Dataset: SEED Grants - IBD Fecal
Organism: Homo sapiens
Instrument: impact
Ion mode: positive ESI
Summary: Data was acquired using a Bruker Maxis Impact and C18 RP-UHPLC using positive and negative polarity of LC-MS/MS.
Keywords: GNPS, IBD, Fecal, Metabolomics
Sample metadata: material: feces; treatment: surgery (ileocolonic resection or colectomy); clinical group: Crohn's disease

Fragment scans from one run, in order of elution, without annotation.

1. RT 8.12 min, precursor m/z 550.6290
mzs = [298.348,550.628]
intensities = [27,999]

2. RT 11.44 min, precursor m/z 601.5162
mzs = [319.264,601.515]
intensities = [62,999]
